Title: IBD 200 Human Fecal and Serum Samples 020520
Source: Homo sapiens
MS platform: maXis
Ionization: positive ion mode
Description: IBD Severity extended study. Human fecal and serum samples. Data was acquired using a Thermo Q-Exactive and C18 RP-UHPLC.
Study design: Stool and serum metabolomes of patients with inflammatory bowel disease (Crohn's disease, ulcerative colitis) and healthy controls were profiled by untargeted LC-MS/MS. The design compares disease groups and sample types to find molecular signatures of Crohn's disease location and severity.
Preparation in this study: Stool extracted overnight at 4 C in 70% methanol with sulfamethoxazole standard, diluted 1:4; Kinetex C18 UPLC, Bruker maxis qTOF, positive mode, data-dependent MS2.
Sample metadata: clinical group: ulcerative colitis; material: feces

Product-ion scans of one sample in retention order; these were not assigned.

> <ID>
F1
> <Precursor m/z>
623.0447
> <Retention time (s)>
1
  Ion m/z    height
===================
  558.018        29
  541.011         9
  540.006       100
  478.985         5
  477.989        32
  475.994        19
  457.982         5
  455.987        13
  415.971        10
  413.976        11
  393.970        17
  351.961         6
  331.952         7
//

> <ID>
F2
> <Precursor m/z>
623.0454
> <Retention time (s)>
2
  Ion m/z    height
===================
  558.016        34
  541.007        12
  540.005       100
  477.988        39
  475.993        22
  457.983         5
  455.988        17
  415.971        12
  413.978        12
  393.970        15
  353.955         5
  351.959         5
  331.952        10
//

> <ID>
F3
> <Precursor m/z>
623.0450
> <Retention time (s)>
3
  Ion m/z    height
===================
  558.015        34
  541.010        12
  540.006       100
  478.984         4
  477.990        39
  475.991        17
  457.982         6
  455.988        16
  415.973        10
  413.977        12
  393.968        16
  351.959         7
  331.951         7
  329.957         4
  289.941         5
//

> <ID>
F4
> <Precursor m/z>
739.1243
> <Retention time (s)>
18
  Ion m/z    height
===================
  623.024         4
  622.033        20
  119.087         7
  118.085       100
  101.059        20
  100.074         6
//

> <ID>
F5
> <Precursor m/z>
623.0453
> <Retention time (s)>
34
  Ion m/z    height
===================
  558.017        34
  541.010        13
  540.006       100
  478.987         5
  477.989        39
  475.994        23
  457.985         5
  455.988        17
  415.971        12
  413.976        13
  393.970        18
  351.962         7
  331.955        11
  289.944         5
  269.939         5
//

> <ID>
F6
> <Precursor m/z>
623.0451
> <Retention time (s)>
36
  Ion m/z    height
===================
  559.011         5
  558.016        30
  541.009        10
  540.006       100
  477.989        38
  475.991        17
  457.982         6
  455.988        16
  415.971        14
  413.977        13
  395.964         6
  393.971        22
  351.958         6
  331.950         7
//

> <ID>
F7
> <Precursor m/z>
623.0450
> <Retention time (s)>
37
  Ion m/z    height
===================
  558.016        36
  541.011         9
  540.006       100
  478.989         5
  477.989        36
  475.994        18
  455.989        21
  415.972        14
  413.976        12
  393.970        16
  351.958         7
  331.954         8
  289.943         6
//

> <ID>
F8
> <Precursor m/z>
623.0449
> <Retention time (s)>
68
  Ion m/z    height
===================
  558.017        36
  541.010        10
  540.006       100
  478.990         5
  477.990        33
  475.994        16
  457.986         4
  455.986        17
  415.971        14
  413.978        12
  393.969        16
  351.959         5
  331.953         7
  289.944         5
//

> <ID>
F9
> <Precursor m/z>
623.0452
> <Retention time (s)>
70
  Ion m/z    height
===================
  558.016        33
  541.008        10
  540.006       100
  477.987        35
  475.994        19
  457.980         5
  455.986        18
  415.971        14
  413.975        12
  393.971        17
  351.959         7
  331.953         7
//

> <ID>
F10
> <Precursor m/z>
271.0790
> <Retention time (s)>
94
  Ion m/z    height
===================
  166.032        12
  142.012         6
  141.019         8
  140.015       100
  112.020         7
   96.043        16
//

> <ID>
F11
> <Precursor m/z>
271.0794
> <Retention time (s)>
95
  Ion m/z    height
===================
  166.031        12
  149.006         5
  141.019         7
  140.015       100
  112.021         6
   96.044        13
//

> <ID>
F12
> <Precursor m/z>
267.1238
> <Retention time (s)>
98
  Ion m/z    height
===================
  166.030        14
  149.004         8
  140.015       100
  112.021        10
   96.044        14
//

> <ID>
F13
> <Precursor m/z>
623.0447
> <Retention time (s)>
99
  Ion m/z    height
===================
  558.018        32
  541.006        13
  540.005       100
  478.988         4
  477.989        39
  475.993        21
  455.986        14
  415.972        13
  413.975        10
  393.972        18
  373.965         5
  353.952         5
  351.961         6
  331.954         6
  289.940         5
//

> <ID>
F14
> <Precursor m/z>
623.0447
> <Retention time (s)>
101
  Ion m/z    height
===================
  558.017        32
  541.006        12
  540.005       100
  478.987         4
  477.989        36
  475.992        20
  457.987         5
  455.987        16
  415.972         9
  413.979        10
  395.966         4
  393.970        17
  353.957         5
  351.961         4
  331.955         8
  290.926         4
//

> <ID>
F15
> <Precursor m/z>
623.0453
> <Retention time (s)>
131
  Ion m/z    height
===================
  559.020         5
  558.017        30
  541.008        12
  540.007       100
  477.988        35
  475.993        19
  457.981         5
  455.987        18
  415.970         9
  413.974        12
  393.970        16
  373.964         5
  353.956         5
  351.959         9
  331.952         9
  289.942         6
//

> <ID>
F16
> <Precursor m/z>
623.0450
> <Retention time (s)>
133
  Ion m/z    height
===================
  558.017        31
  541.005         9
  540.006       100
  478.986         5
  477.988        33
  475.992        16
  455.986        19
  415.969        11
  413.975        12
  393.970        18
  351.960         7
  331.953         9
  289.941         6
  269.935         5
//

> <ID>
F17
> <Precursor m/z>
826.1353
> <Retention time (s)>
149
  Ion m/z    height
===================
  623.038        13
  622.030       100
  205.095        27
  189.072         4
  188.070        34
//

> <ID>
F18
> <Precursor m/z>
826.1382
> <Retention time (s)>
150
  Ion m/z    height
===================
  766.198         4
  644.017        10
  623.035        12
  622.029       100
  380.155         4
  209.079        14
  206.094         6
  205.095        18
  188.067        27
//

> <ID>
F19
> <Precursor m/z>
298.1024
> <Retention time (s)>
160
  Ion m/z    height
===================
  148.037        18
  137.060        11
  136.061       100
  120.045         6
  119.035         6
   84.081         5
//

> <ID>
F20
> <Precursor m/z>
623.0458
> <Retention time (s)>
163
  Ion m/z    height
===================
  558.016        34
  541.008        11
  540.005       100
  478.981         5
  477.989        36
  475.994        18
  457.985         6
  455.987        17
  415.971        16
  413.976        12
  393.968        17
  353.954         4
  351.960         5
  331.950         8
  290.928         5
  289.940         6
//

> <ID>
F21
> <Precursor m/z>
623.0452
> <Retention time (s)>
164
  Ion m/z    height
===================
  602.024         5
  558.017        28
  541.010        13
  540.006       100
  478.983         5
  477.988        38
  475.993        17
  457.987         6
  455.987        14
  415.971        12
  413.977        12
  393.970        19
  351.960         7
  331.955        10
  289.944         6
  125.990         5
//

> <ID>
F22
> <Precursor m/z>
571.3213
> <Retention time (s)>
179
  Ion m/z    height
===================
  329.182         9
  323.200         5
  243.134        16
  230.112       100
  216.145         5
  215.139        26
  213.086         7
   86.096         5
   72.080         7
   70.065         7
//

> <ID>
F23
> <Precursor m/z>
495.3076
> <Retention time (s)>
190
  Ion m/z    height
===================
  479.272        12
  478.282        30
  467.284        22
  466.272       100
  453.252        17
  452.256        23
  422.214        21
  421.214        32
  407.232        13
  350.171        19
  324.156        13
  293.136        11
  272.128        14
  271.094        11
  229.201        17
  229.154        12
  225.088        23
  215.102        18
  173.124        11
  171.145        16
  171.111        13
  155.117        56
  127.076        11
  120.082        12
  112.111        36
  100.073        33
   98.092        17
//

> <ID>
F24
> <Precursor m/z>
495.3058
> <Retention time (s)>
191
  Ion m/z    height
===================
  493.300        12
  479.273        38
  478.271        69
  467.273        63
  466.273       100
  453.260        12
  452.254        34
  438.236        17
  422.215        30
  421.214        67
  369.210        12
  368.193        34
  355.200        15
  350.180        24
  324.157        11
  312.169        11
  271.095        16
  254.090        11
  253.096        15
  225.092       100
  213.092        18
  212.180        13
  171.145        11
  155.118        72
  153.137        16
  129.137        11
  120.081        12
  112.111        59
  100.076        28
   84.080        36
//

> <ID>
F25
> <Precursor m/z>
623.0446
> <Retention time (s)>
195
  Ion m/z    height
===================
  558.016        31
  541.008        11
  540.005       100
  477.989        32
  475.993        21
  457.985         6
  455.988        17
  415.974        16
  413.976        11
  393.968        14
  353.954         4
  351.958         7
  331.951         9
//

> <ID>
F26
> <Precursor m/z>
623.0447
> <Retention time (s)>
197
  Ion m/z    height
===================
  558.018        34
  541.009         7
  540.005       100
  478.983         7
  477.991        38
  475.994        19
  455.988        21
  415.973        13
  413.977        11
  393.971        17
  351.965         5
  331.952         7
  289.942         6
//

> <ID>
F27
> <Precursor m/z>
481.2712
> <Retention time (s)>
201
  Ion m/z    height
===================
  365.941        39
  193.025        38
  189.059        37
  120.078        48
   86.096       100
//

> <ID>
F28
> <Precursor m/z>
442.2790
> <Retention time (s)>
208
  Ion m/z    height
===================
  425.250         6
  294.220         5
  277.191        16
  276.205        11
  207.120        21
  206.117       100
  205.133        11
  107.047        20
   72.080        10
//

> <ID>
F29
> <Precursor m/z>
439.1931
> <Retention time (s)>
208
  Ion m/z    height
===================
  425.242         9
  294.217         5
  277.190        15
  276.206         8
  220.130        10
  207.121        10
  206.116       100
  205.133        16
  149.061         4
  107.049        22
   72.079         7
//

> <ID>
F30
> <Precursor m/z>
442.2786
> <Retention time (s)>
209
  Ion m/z    height
===================
  425.246         6
  294.215         6
  277.192         8
  220.133        11
  207.120        12
  206.116       100
  205.133        20
  107.048        18
   72.080         8
//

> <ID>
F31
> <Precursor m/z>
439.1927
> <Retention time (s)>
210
  Ion m/z    height
===================
  294.218         4
  277.190        10
  276.208         9
  223.148         4
  220.135        13
  207.124        11
  206.117       100
  205.132        15
  201.120         4
  149.059         4
  107.048        25
   72.081        16
//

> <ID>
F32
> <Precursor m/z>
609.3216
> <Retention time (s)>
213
  Ion m/z    height
===================
  593.386        32
  592.386       100
//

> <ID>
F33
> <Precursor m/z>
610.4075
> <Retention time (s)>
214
  Ion m/z    height
===================
  594.390        10
  593.390        42
  592.386       100
  570.054         5
  244.059         5
//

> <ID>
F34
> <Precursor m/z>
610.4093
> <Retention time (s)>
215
  Ion m/z    height
===================
  593.384        28
  592.385       100
  498.079         9
  431.338        11
  430.326        13
  339.078        10
  299.048        11
  163.048        10
  142.051        10
  128.068        12
  126.053        11
   89.062        10
//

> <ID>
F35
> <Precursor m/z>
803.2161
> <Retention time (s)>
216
  Ion m/z    height
===================
  356.105         6
  355.101        38
  337.087        22
  288.053         5
  287.054        35
  223.085         5
  194.055        13
  193.049       100
  161.020         9
  133.030         5
  127.039         7
//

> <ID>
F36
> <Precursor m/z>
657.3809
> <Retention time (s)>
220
  Ion m/z    height
===================
  539.218        87
  329.076       100
//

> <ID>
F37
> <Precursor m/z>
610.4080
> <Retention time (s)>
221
  Ion m/z    height
===================
  608.208         6
  594.385         7
  593.389        48
  592.384       100
  592.197         5
  390.182         6
  140.105         6
  128.070        17
//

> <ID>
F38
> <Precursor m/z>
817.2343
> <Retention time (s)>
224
  Ion m/z    height
===================
  622.022         7
  370.117         9
  369.115        49
  352.108         6
  351.102        34
  288.055         7
  287.055        56
  249.079         4
  226.077         4
  208.070        14
  207.064       100
  127.039         9
//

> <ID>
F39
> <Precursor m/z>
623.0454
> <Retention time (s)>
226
  Ion m/z    height
===================
  559.022         5
  558.018        35
  541.007        10
  540.005       100
  477.989        36
  475.993        19
  457.984         5
  455.986        19
  415.970        18
  413.978        12
  393.973        14
  351.961        10
  331.953        10
  269.936         7
//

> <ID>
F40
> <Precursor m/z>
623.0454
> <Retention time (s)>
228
  Ion m/z    height
===================
  559.015         5
  558.018        33
  541.006        10
  540.006       100
  477.988        37
  475.994        19
  457.982         5
  455.987        17
  415.971        12
  413.976        13
  395.969         5
  393.970        18
  351.959         7
  331.950         6
  329.956         4
  289.948         5
//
